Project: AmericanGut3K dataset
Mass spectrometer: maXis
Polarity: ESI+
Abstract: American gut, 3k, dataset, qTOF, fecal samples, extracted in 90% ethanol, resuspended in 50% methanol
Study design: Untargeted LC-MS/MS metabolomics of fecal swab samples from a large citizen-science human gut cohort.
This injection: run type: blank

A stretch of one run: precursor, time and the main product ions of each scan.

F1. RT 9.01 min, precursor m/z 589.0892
81.0307 27.1; 117.0996 25.8; 175.1336 70.3; 186.1233 30.3; 215.1519 20.6; 216.1481 18.7; 228.0737 28.4; 233.1734 21.9; 247.8261 19.4; 249.1713 29.0; 251.8508 25.8; 279.1868 15.5; 287.0912 28.4; 496.3365 18.7; 528.2717 25.8; 545.3658 16.1; 547.4398 15.5; 558.0166 15.5; 586.0466 23.9; 587.4149 21.3; 587.5012 74.9; 587.5483 100.0.

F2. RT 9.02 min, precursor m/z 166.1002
83.0548 7.1; 124.0855 100.0; 125.0703 9.7; 147.0786 3.4; 148.0886 10.4; 149.0708 6.9.

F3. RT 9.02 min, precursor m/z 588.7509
81.0305 31.0; 117.0896 100.0; 175.1312 65.5; 186.1254 69.0; 210.9521 27.6; 214.1000 39.1; 215.1415 27.6; 246.9194 29.9; 248.1573 46.0; 352.7904 28.7; 369.3464 37.9; 409.7693 33.3; 419.1365 27.6; 438.7781 31.0; 476.0012 44.8; 531.0454 29.9; 558.0148 64.4; 585.1890 34.5; 585.4674 40.2; 586.0499 44.8.

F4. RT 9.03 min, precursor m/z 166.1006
84.0442 8.1; 123.9318 2.6; 124.0853 80.0; 125.0674 2.6; 125.0910 5.8; 126.0657 2.6; 148.0849 8.0; 166.0966 100.0.

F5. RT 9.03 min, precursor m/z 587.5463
117.0923 12.5; 175.0413 11.0; 175.1282 18.2; 204.0804 8.8; 247.8388 9.1; 252.0858 7.2; 254.0135 13.5; 255.0385 7.5; 263.1899 8.5; 291.2057 10.0; 322.1334 9.7; 349.2611 7.8; 350.9521 6.9; 392.1975 6.9; 446.7872 8.5; 453.3029 8.1; 466.8081 11.0; 568.5037 7.2; 584.4084 7.5; 584.5591 7.2; 585.3761 11.0; 587.5529 100.0.

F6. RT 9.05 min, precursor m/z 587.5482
101.0883 11.3; 141.1264 7.4; 146.1125 8.6; 155.0903 6.8; 162.9589 7.7; 169.0283 9.2; 191.8996 8.6; 204.1563 12.8; 224.2452 8.9; 267.1962 15.2; 283.0319 10.7; 307.3033 12.2; 314.9326 7.4; 363.0732 7.4; 414.9803 6.8; 466.3019 9.5; 525.6741 14.6; 531.6481 8.6; 550.9832 7.4; 553.4163 7.1; 558.0314 7.4; 587.5526 100.0.

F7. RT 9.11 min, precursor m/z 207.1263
83.0574 5.0; 124.0873 22.9; 148.0846 22.4; 150.0593 12.0; 165.1132 71.3; 166.0944 11.8; 166.1160 9.7; 167.1070 6.1; 179.1528 5.4; 189.0763 7.0; 190.0981 5.2; 207.1226 100.0.

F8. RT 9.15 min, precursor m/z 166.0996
83.0591 5.4; 124.0859 68.9; 125.0792 8.4; 148.0872 2.6; 149.0677 2.1; 166.0967 100.0.

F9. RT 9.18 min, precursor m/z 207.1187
82.9131 18.7; 84.0454 13.3; 94.0638 14.3; 124.0872 43.8; 125.0861 18.2; 135.0931 20.2; 148.0850 61.1; 150.0611 13.8; 154.0873 9.4; 163.1288 12.3; 165.1154 100.0; 166.0932 51.7; 190.0919 8.9; 190.1323 14.3; 191.0900 12.3.

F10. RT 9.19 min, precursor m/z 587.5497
75.0446 1.0; 108.0837 1.2; 117.0925 2.5; 122.9365 1.0; 147.0853 1.1; 161.0523 0.8; 175.1297 2.7; 181.9538 0.8; 197.2017 0.8; 233.1714 1.3; 247.8348 1.3; 299.1148 1.1; 308.8065 1.2; 332.0883 0.8; 425.3036 0.9; 493.8195 1.0; 495.8238 0.8; 535.5420 0.8; 558.0061 1.2; 584.5386 0.8; 585.3110 0.8; 587.5505 100.0.

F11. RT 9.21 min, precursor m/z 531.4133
99.0908 8.7; 101.0696 100.0; 102.0770 9.6; 106.0256 6.3; 118.0888 9.0; 167.0631 6.3; 177.1094 6.6; 179.0695 8.7; 207.1006 8.7; 284.2616 11.1; 320.3120 5.4; 363.7910 6.3; 431.3588 6.0; 432.3507 5.4; 500.5052 7.2; 528.5005 6.9; 529.3716 27.0; 529.5347 15.6.

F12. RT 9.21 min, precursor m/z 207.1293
83.0596 20.8; 120.0496 9.5; 124.0660 15.3; 137.1098 8.0; 148.0865 40.9; 150.0668 27.8; 150.0894 11.0; 162.0554 11.0; 165.1121 100.0; 166.0956 39.1.

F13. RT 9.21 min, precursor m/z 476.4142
98.9825 11.7; 119.0463 6.2; 136.0795 5.3; 140.1504 6.8; 151.0740 7.0; 165.0619 6.4; 167.0705 22.7; 168.0434 8.9; 168.0741 6.8; 179.1043 5.7; 217.1269 6.4; 277.1051 7.0; 308.8343 6.2; 329.1569 7.0; 413.3407 7.2; 422.2306 7.2; 431.3505 100.0; 432.3554 32.7; 433.3592 15.5; 435.3498 8.9; 474.2526 6.6; 474.3578 5.3.

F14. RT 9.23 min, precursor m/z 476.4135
98.9834 26.7; 140.9625 5.3; 146.0658 5.5; 147.0821 7.4; 151.1510 6.7; 161.0584 14.3; 167.0654 15.1; 189.0879 6.3; 192.0705 5.3; 193.1905 6.7; 194.0825 5.2; 256.3044 5.7; 267.1664 5.2; 291.3017 5.5; 375.2859 6.5; 403.3508 5.5; 413.3377 7.3; 431.3556 100.0; 432.3522 23.5; 433.3503 6.7; 435.3444 5.9; 473.3031 6.3.

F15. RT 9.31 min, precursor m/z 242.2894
121.0754 66.6; 203.0847 50.0; 223.0415 100.0; 240.2350 58.3.

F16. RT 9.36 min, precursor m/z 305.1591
91.0505 5.8; 109.0990 5.8; 146.0001 7.3; 153.0577 3.7; 190.0185 4.0; 215.1853 4.6; 216.0492 5.2; 238.0783 3.9; 249.0444 4.2; 303.1407 9.1; 305.1571 100.0.

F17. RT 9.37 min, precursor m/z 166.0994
83.0622 4.6; 124.0854 75.2; 125.0714 13.3; 166.0964 100.0.

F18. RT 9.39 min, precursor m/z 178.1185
80.0495 5.4; 110.0649 7.2; 119.0459 14.6; 135.0527 5.4; 178.1214 100.0.

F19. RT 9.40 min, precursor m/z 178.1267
96.0443 13.8; 97.0776 5.4; 120.0573 5.7; 122.0707 10.2; 178.1244 100.0.

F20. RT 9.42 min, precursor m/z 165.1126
83.0591 8.8; 84.0448 4.0; 84.0617 4.0; 97.0440 4.6; 122.0920 5.4; 123.0902 3.3; 124.0099 5.3; 124.0855 100.0; 125.0667 4.7; 125.0833 4.2; 148.0858 5.6; 153.1790 6.7.

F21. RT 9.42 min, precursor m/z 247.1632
83.0606 5.3; 107.0562 6.5; 124.0850 100.0; 125.0846 10.0; 148.0866 10.9; 150.1021 5.1; 158.0238 6.7; 165.1133 5.6; 206.1283 6.0; 230.1371 8.0; 245.1448 5.3; 247.1658 18.5.

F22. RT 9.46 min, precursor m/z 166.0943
83.0608 3.0; 84.0449 7.5; 124.0857 87.7; 125.0824 4.7; 148.0864 7.6; 166.0975 100.0.

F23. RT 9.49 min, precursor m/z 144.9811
99.0513 4.2; 104.0458 19.2; 121.9642 100.0; 129.0283 3.4; 131.9594 23.4.

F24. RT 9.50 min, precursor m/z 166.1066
83.0590 4.6; 84.0400 4.0; 85.0388 5.5; 107.0582 4.0; 124.0858 100.0; 125.0834 12.8; 148.0825 4.7.

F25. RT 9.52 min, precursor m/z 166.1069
83.0608 4.7; 124.0866 100.0; 125.0686 4.7; 125.0849 3.8; 148.0894 5.8; 149.0658 3.4; 150.0675 6.1.

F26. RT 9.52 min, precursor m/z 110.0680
83.0611 8.3; 93.0409 8.3; 110.0700 100.0.

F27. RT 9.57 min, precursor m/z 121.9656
121.0454 17.5; 121.0782 42.5; 121.9662 46.7; 122.0661 30.8; 122.0943 100.0.

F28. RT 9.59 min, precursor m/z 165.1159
124.0854 100.0; 125.0923 5.8; 136.0462 3.5; 148.0863 5.2.

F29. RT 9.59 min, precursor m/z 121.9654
103.9555 77.8; 121.9674 100.0.

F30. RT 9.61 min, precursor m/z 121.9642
76.1078 18.7; 121.9641 100.0.

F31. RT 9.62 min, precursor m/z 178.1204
119.0457 10.3; 121.0767 6.2; 122.0571 5.5; 124.8545 9.6; 178.1237 100.0.

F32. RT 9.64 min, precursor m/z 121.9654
83.0128 40.6; 83.0590 32.4; 93.0651 33.8; 119.0064 50.0; 121.9642 100.0.

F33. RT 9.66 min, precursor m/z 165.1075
83.0602 5.8; 96.0745 4.9; 121.0736 5.6; 123.0896 9.0; 124.0489 3.8; 124.0857 100.0; 124.1113 3.6; 125.0725 9.4; 125.0905 6.7; 126.1350 4.3; 130.0668 4.2; 137.1066 3.3; 145.9543 5.1; 148.0856 5.4; 149.0939 4.2.

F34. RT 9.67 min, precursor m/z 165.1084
123.0771 3.5; 123.0912 4.8; 124.0859 100.0; 125.0841 3.3; 148.0866 17.7.

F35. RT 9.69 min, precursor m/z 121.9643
121.0756 28.6; 121.9645 100.0; 122.0699 31.0; 122.0905 27.4.

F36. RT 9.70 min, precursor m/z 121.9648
82.0643 100.0; 121.9658 57.9.

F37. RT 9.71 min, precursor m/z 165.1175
84.0440 10.1; 84.0656 6.3; 107.0610 10.4; 111.0851 3.4; 121.0698 4.8; 124.0845 100.0; 125.0724 10.6; 141.0675 5.1; 141.8419 6.5; 148.0867 11.1.

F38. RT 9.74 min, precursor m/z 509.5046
146.0594 9.4; 183.0256 8.4; 233.0251 14.8; 239.2334 8.8; 253.2596 49.2; 254.2468 100.0; 255.2506 20.9; 256.2603 11.8; 265.1681 14.1; 271.2724 20.2; 272.2725 27.6; 281.1691 9.1; 281.2906 31.0; 282.2794 81.2; 283.2753 16.2; 299.3023 26.6; 300.3033 14.5; 310.3131 11.1; 340.1289 8.4; 342.2210 9.8; 507.3197 10.8; 509.5071 77.1.

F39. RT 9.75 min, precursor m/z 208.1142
125.0733 12.6; 148.0866 10.8; 149.0783 10.8; 150.0294 18.7; 150.0647 40.2; 165.1115 100.0; 166.1155 11.2; 166.1341 12.1; 168.0767 8.9; 208.1178 22.0.

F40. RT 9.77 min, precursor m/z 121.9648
80.0493 20.5; 107.0732 26.2; 121.9649 100.0.

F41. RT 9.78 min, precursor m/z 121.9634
83.0580 11.0; 104.9583 7.1; 121.9653 100.0.

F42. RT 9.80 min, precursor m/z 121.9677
83.0632 22.8; 105.0398 14.3; 121.9653 100.0.

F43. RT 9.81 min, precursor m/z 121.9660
82.0656 7.9; 95.0569 11.7; 103.9570 16.2; 105.9126 8.3; 121.9641 100.0.

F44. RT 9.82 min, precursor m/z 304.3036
80.9477 25.7; 83.0834 30.8; 87.9764 43.6; 90.9761 32.0; 91.0540 65.4; 92.0527 26.9; 113.0550 34.6; 120.9674 26.9; 168.0396 100.0; 179.1152 30.8; 190.0324 55.1; 191.0242 25.7; 199.0962 33.3; 212.2338 69.2; 217.1049 28.2; 219.0971 33.3; 223.0913 25.7; 244.1095 26.9; 257.2724 48.7; 288.1105 33.3; 302.3014 35.9.

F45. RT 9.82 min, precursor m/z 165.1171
83.0597 64.9; 123.0785 30.7; 124.0878 100.0; 125.0770 23.1; 126.0230 9.6; 138.1240 11.2; 148.0835 27.5; 149.0692 12.0.

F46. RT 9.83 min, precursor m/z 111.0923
110.0500 6.1; 110.0712 100.0; 111.0540 15.5; 111.0630 17.3; 111.0907 99.8.

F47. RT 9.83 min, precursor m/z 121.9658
107.0641 24.1; 121.9660 100.0.

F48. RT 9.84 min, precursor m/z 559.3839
88.0466 12.4; 126.0643 10.0; 168.0366 8.4; 186.0042 7.4; 186.0453 9.0; 190.9017 7.4; 209.0408 10.0; 226.9514 16.7; 233.0103 9.0; 233.0287 15.4; 277.2664 7.7; 296.9927 7.7; 299.1530 9.4; 320.2509 11.7; 363.3316 9.7; 423.0042 8.0; 464.7167 8.0; 503.1512 13.7; 528.5468 7.4; 557.3163 10.7; 557.4152 11.4; 559.3817 100.0.

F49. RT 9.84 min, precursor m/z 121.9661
105.0690 9.2; 120.0063 13.4; 121.9649 100.0.

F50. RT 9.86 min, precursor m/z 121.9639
121.0795 19.6; 121.9309 33.0; 121.9667 100.0; 122.0713 25.8; 122.0951 54.6.

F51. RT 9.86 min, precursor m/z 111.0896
93.0453 6.3; 109.0203 6.5; 111.0911 100.0.

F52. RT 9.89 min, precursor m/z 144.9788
85.0372 3.1; 121.9647 100.0; 131.9604 23.7; 144.9810 34.2.

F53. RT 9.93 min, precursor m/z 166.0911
83.0575 4.8; 124.0862 100.0; 125.0797 6.9; 148.0852 5.8.

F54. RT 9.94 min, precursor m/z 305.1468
91.0546 94.2; 104.0087 40.0; 168.0375 80.0; 169.0401 45.7; 170.0264 57.1; 171.9978 38.6; 190.0179 100.0; 191.0169 38.6; 213.2448 81.4; 258.0034 34.3; 258.1671 48.6; 303.1145 48.6.

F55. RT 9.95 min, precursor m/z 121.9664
121.0714 11.0; 121.9656 100.0; 122.0679 16.8; 122.0957 46.4.

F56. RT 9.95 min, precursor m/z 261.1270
90.9737 10.6; 126.0280 6.4; 133.0616 6.4; 139.0369 4.3; 158.9634 7.1; 203.0094 6.9; 219.1637 4.3; 261.1297 100.0.

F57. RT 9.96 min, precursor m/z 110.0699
97.0081 14.7; 99.5119 5.4; 110.0713 100.0.

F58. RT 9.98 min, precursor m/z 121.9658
121.0710 6.6; 121.9398 7.1; 121.9645 100.0; 122.0715 11.3; 122.0958 21.2.

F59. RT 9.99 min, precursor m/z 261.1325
90.9742 12.0; 123.0464 4.8; 131.0600 4.5; 144.0787 6.1; 200.1938 6.1; 201.0754 6.1; 215.9465 4.5; 220.0668 7.5; 245.0929 6.1; 261.1302 100.0.

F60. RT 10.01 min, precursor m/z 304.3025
91.0546 100.0; 147.0141 50.0; 148.0892 53.7; 168.0275 81.5; 168.0440 55.6; 169.0416 72.2; 170.0285 83.3; 190.0155 98.1; 205.0350 37.0; 212.2346 55.6; 222.9789 38.9; 235.0330 44.4; 281.0164 42.6; 284.8073 35.2.

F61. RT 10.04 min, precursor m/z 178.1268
119.0426 100.0; 121.0399 82.3.

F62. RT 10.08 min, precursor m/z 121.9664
82.0725 12.5; 83.0605 9.1; 107.0576 8.3; 121.9655 100.0.

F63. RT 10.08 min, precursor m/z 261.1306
90.9757 14.6; 130.0632 7.2; 138.1036 6.4; 143.0782 4.8; 144.0055 7.4; 159.1151 6.2; 176.0617 6.2; 261.1279 100.0.
